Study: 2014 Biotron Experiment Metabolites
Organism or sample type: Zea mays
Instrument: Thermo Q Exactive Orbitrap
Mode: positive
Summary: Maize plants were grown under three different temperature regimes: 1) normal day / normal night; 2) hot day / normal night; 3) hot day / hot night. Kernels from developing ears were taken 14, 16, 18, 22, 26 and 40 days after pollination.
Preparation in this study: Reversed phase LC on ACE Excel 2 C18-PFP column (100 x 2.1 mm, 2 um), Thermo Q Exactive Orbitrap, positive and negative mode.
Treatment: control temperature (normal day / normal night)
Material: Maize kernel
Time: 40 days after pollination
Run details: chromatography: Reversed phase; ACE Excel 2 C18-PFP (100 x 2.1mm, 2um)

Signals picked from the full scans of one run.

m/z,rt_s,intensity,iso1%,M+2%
149.0825,3,8.5e7,-,-
132.0560,3,7.8e6,-,-
134.0716,3,3.6e6,-,-
108.0560,3,1.2e6,6,-
127.0735,4,2.7e7,-,-
112.0629,4,2.0e7,-,-
126.0783,4,1.3e7,-,-
125.0831,4,6.1e6,-,-
151.0737,4,5.6e6,-,-
112.0515,4,4.7e6,-,-
140.0579,4,4.3e6,-,-
124.0628,4,4.2e6,-,-
153.0893,4,4.1e6,-,-
150.0787,4,3.3e6,-,-
126.0670,4,3.1e6,-,-
98.0724,4,2.8e6,-,-
153.0779,4,2.6e6,-,-
137.0830,4,1.9e6,-,-
124.0240,4,1.5e6,-,-
84.0566,4,1.4e6,-,-
140.0825,4,1.4e6,-,-
122.0721,4,1.3e6,-,-
166.1094,4,1.2e6,-,-
100.0628,4,1.2e6,-,-
86.0362,4,1.2e6,-,-
129.0547,4,1.2e6,-,-
101.0718,4,7.5e6,-,-
77.9993,4,3.2e6,-,-
89.0090,4,2.3e6,-,-
110.5216,5,9.4e7,8,1
111.0206,5,8.7e7,-,-
109.0234,5,5.8e7,-,-
112.0184,5,3.5e7,-,-
131.5340,5,1.5e7,-,-
224.0123,5,1.3e7,7,19
138.9957,5,7.1e6,-,-
434.2309,5,5.2e6,-,-
130.5338,5,4.9e6,-,-
111.5194,5,2.5e6,-,-
105.0430,5,1.2e6,-,-
